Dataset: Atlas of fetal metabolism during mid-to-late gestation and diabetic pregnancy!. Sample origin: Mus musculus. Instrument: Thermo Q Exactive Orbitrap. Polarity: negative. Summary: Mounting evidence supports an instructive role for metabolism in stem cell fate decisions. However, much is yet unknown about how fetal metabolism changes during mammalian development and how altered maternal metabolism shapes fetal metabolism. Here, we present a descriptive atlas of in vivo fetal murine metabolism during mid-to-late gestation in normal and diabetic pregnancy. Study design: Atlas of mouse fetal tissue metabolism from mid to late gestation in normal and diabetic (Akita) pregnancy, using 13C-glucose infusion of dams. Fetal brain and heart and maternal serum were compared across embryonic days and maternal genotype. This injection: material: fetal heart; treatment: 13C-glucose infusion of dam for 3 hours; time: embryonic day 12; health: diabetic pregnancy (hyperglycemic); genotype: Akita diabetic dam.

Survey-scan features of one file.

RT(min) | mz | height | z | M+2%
5.05 | 344.0733 | 1.5e5 | - | -
5.05 | 130.0492 | 1.4e5 | - | -
5.05 | 80.9726 | 1.3e5 | - | -
5.05 | 346.0890 | 1.1e5 | - | -
5.05 | 399.1153 | 9.8e4 | - | -
5.05 | 403.1103 | 8.1e4 | - | -
5.05 | 337.0426 | 7.9e4 | - | -
5.05 | 102.0180 | 7.6e4 | - | -
5.05 | 183.0263 | 7.0e4 | - | -
5.05 | 355.0533 | 6.6e4 | - | -
5.05 | 389.0839 | 6.6e4 | - | -
5.05 | 602.1950 | 6.1e4 | - | -
5.05 | 467.1157 | 6.0e4 | - | -
5.05 | 437.1672 | 4.4e4 | - | -
5.05 | 182.9283 | 4.3e4 | - | -
5.05 | 358.0891 | 3.6e4 | - | -
5.05 | 446.1772 | 3.1e4 | - | -
5.05 | 376.0994 | 2.4e4 | - | -
5.05 | 185.0202 | 2.0e4 | - | -
5.11 | 116.9268 | 1.5e5 | - | -
5.11 | 78.9568 | 6.7e4 | - | -
5.11 | 105.9343 | 5.8e4 | - | -
5.11 | 158.0442 | 5.0e4 | - | -
5.11 | 516.1584 | 4.9e4 | - | -
5.11 | 646.2214 | 4.2e4 | - | -
5.11 | 537.0857 | 4.1e4 | - | -
5.11 | 136.0387 | 4.0e4 | - | -
5.11 | 738.1849 | 3.0e4 | - | -
5.11 | 727.2462 | 2.8e4 | - | -
5.11 | 99.0067 | 2.7e4 | - | -
5.11 | 79.9648 | 2.2e4 | - | -
5.11 | 213.1843 | 1.8e4 | - | -
5.11 | 132.9654 | 1.4e4 | - | -
5.11 | 141.0539 | 1.4e4 | - | -
5.16 | 198.9626 | 2.1e5 | - | -
5.16 | 199.0745 | 1.7e5 | - | -
5.16 | 399.1018 | 1.6e5 | - | -
5.16 | 325.0348 | 1.6e5 | - | -
5.16 | 182.9339 | 1.2e5 | - | -
5.16 | 716.2032 | 1.1e5 | 1 | -
5.16 | 182.9872 | 1.0e5 | - | -
5.16 | 203.0291 | 9.5e4 | - | -
5.16 | 323.0192 | 9.2e4 | - | -
5.16 | 182.8975 | 6.0e4 | - | -
5.16 | 399.1768 | 4.9e4 | - | -
5.16 | 204.0288 | 4.4e4 | - | -
5.16 | 293.1130 | 3.0e4 | - | -
5.16 | 302.0136 | 2.5e4 | - | -
5.16 | 114.9346 | 2.3e4 | - | -
5.16 | 184.8927 | 2.1e4 | - | -
5.16 | 180.0316 | 1.9e4 | - | -
5.16 | 161.0073 | 1.8e4 | - | -
5.16 | 88.0023 | 1.5e4 | - | -
5.16 | 461.1158 | 1.4e4 | - | -
5.21 | 477.0573 | 1.3e5 | 1 | -
5.21 | 182.9544 | 1.3e5 | - | -
5.21 | 265.0083 | 1.1e5 | - | -
5.21 | 406.0699 | 9.0e4 | - | -
5.21 | 183.0289 | 8.5e4 | - | -
5.21 | 297.0131 | 7.8e4 | - | -
5.21 | 99.7706 | 7.4e4 | - | -
5.21 | 259.1287 | 7.1e4 | - | -
5.21 | 637.0797 | 6.7e4 | - | -
5.21 | 503.0534 | 6.0e4 | - | -
5.21 | 497.0570 | 5.6e4 | - | -
5.21 | 254.5706 | 4.9e4 | - | -
5.21 | 236.9920 | 4.7e4 | - | -
5.21 | 459.0472 | 4.6e4 | - | -
5.21 | 96.9757 | 4.1e4 | - | -
5.21 | 938.2283 | 2.7e4 | - | -
5.21 | 229.1065 | 2.6e4 | - | -
5.21 | 151.0146 | 2.6e4 | - | -
5.21 | 224.0813 | 2.5e4 | - | -
5.21 | 502.0575 | 1.9e4 | - | -
5.21 | 325.0517 | 1.5e4 | - | -
5.21 | 330.9983 | 1.5e4 | - | -
5.26 | 599.1245 | 1.9e5 | 1 | -
5.26 | 821.1510 | 1.5e5 | 1 | -
5.26 | 399.1669 | 1.5e5 | - | -
5.26 | 198.9596 | 1.3e5 | - | -
5.26 | 225.0325 | 1.2e5 | - | -
5.26 | 199.0171 | 1.2e5 | - | -
5.26 | 843.1325 | 1.2e5 | 1 | -
5.26 | 182.9897 | 1.1e5 | - | -
5.26 | 643.0884 | 1.1e5 | 1 | -
5.26 | 78.9569 | 8.6e4 | - | -
5.26 | 398.9997 | 8.2e4 | - | -
5.26 | 607.1102 | 7.7e4 | - | -
5.26 | 112.9593 | 7.7e4 | - | -
5.26 | 187.0593 | 7.5e4 | - | -
5.26 | 434.1578 | 6.6e4 | - | -
5.26 | 810.2117 | 6.2e4 | - | -
5.26 | 398.9847 | 6.2e4 | - | -
5.26 | 191.0084 | 6.0e4 | - | -
5.26 | 425.0767 | 5.9e4 | - | -
5.26 | 629.0926 | 5.4e4 | 1 | -
5.26 | 184.9872 | 4.4e4 | - | -
5.26 | 510.1481 | 3.8e4 | - | -
5.26 | 224.0364 | 3.5e4 | - | -
5.26 | 398.8628 | 3.2e4 | - | -
5.26 | 865.1140 | 3.1e4 | - | -
5.26 | 829.1357 | 2.6e4 | - | -
5.26 | 185.0261 | 2.5e4 | - | -
5.26 | 186.9639 | 1.9e4 | - | -
5.26 | 184.9432 | 1.3e4 | - | -
5.31 | 122.9740 | 1.7e5 | - | -
5.31 | 199.0497 | 1.6e5 | - | -
5.31 | 199.0545 | 1.4e5 | - | -
5.31 | 199.0208 | 1.1e5 | - | -
5.31 | 191.0467 | 7.3e4 | - | -
5.31 | 132.1012 | 5.1e4 | - | -
5.31 | 399.1314 | 3.8e4 | - | -
5.31 | 398.9741 | 3.6e4 | - | -
5.31 | 129.0336 | 3.3e4 | - | -
5.31 | 317.0168 | 3.2e4 | - | -
5.31 | 121.0489 | 3.0e4 | - | -
5.31 | 613.0881 | 2.9e4 | - | -
5.31 | 837.1186 | 2.5e4 | - | -
5.31 | 821.2541 | 2.2e4 | - | -
5.31 | 229.0468 | 1.9e4 | - | -
5.31 | 199.2615 | 1.8e4 | - | -
5.36 | 85.0278 | 2.2e5 | - | -
5.36 | 99.0069 | 1.2e5 | - | -
5.36 | 832.1938 | 9.7e4 | 1 | -
5.36 | 182.9923 | 6.2e4 | - | -
5.36 | 413.0444 | 5.4e4 | - | -
5.36 | 437.0368 | 5.1e4 | - | -
5.36 | 315.0013 | 5.1e4 | - | -
5.36 | 398.0521 | 3.5e4 | - | -
5.36 | 164.0629 | 3.2e4 | - | -
5.36 | 157.0237 | 2.5e4 | - | -
5.36 | 226.9526 | 2.3e4 | - | -
5.36 | 166.0209 | 2.3e4 | - | -
5.36 | 111.0071 | 1.9e4 | - | -
5.36 | 361.1488 | 1.4e4 | - | -
5.41 | 324.0508 | 6.4e4 | - | -
5.41 | 146.0804 | 5.6e4 | - | -
5.41 | 854.1743 | 3.0e4 | - | -
5.41 | 433.0184 | 2.6e4 | - | -
5.41 | 172.9966 | 2.0e4 | - | -
5.41 | 569.1615 | 1.9e4 | - | -
5.41 | 279.0972 | 1.8e4 | - | -
5.41 | 261.0046 | 1.8e4 | - | -
5.41 | 203.0543 | 1.7e4 | - | -
5.47 | 576.1602 | 1.6e5 | 1 | -
5.47 | 443.0441 | 1.1e5 | - | -
5.47 | 632.1480 | 7.6e4 | - | -
5.47 | 191.0272 | 7.3e4 | - | -
5.47 | 173.0549 | 6.9e4 | - | -
5.47 | 184.9507 | 4.0e4 | - | -
5.47 | 519.0386 | 3.5e4 | - | -
5.47 | 129.0019 | 3.4e4 | - | -
5.47 | 106.0393 | 3.4e4 | - | -
5.47 | 191.0538 | 3.2e4 | - | -
5.47 | 254.9939 | 2.6e4 | - | -
5.47 | 429.0478 | 2.3e4 | - | -
5.47 | 217.0143 | 1.9e4 | - | -
5.52 | 152.9940 | 8.7e4 | - | -
5.52 | 303.0098 | 8.2e4 | - | -
5.52 | 127.0747 | 5.7e4 | - | -
5.52 | 190.9911 | 4.9e4 | - | -
5.52 | 191.0109 | 4.6e4 | - | -
5.52 | 280.0674 | 4.1e4 | - | -
5.52 | 93.0435 | 4.0e4 | - | -
5.52 | 442.1216 | 3.9e4 | - | -
5.52 | 208.0267 | 3.6e4 | - | -
5.52 | 556.1345 | 3.2e4 | - | -
5.52 | 363.1045 | 3.2e4 | - | -
5.52 | 116.0739 | 3.0e4 | - | -
5.52 | 480.1111 | 3.0e4 | - | -
5.52 | 346.0324 | 2.8e4 | - | -
5.52 | 393.1151 | 2.8e4 | - | -
5.52 | 432.1051 | 2.3e4 | - | -
5.52 | 402.1054 | 2.3e4 | - | -
5.52 | 129.0367 | 2.1e4 | - | -
5.52 | 190.9472 | 2.1e4 | - | -
5.52 | 110.0343 | 1.9e4 | - | -
5.52 | 465.0257 | 1.8e4 | - | -
5.52 | 385.0995 | 1.6e4 | - | -
5.52 | 654.1308 | 1.6e4 | - | -
5.52 | 116.0539 | 1.3e4 | - | -
5.57 | 480.1377 | 1.1e5 | 1 | -
5.57 | 152.5329 | 9.4e4 | - | -
5.57 | 388.0794 | 8.8e4 | - | -
5.57 | 261.0109 | 6.9e4 | - | -
5.57 | 215.0546 | 6.3e4 | - | -
5.57 | 351.0694 | 5.6e4 | - | -
5.57 | 422.1408 | 5.1e4 | - | -
5.57 | 155.0101 | 4.4e4 | - | -
5.57 | 420.1257 | 4.0e4 | - | -
5.57 | 379.0993 | 3.4e4 | - | -
5.57 | 598.1423 | 3.1e4 | - | -
5.57 | 305.0004 | 3.1e4 | - | -
5.57 | 312.1009 | 2.7e4 | - | -
5.57 | 318.9948 | 2.7e4 | - | -
5.57 | 129.0000 | 2.6e4 | - | -
5.57 | 286.9901 | 2.5e4 | - | -
5.57 | 213.0002 | 2.4e4 | - | -
5.57 | 131.0697 | 2.2e4 | - | -
5.57 | 126.0015 | 2.1e4 | - | -
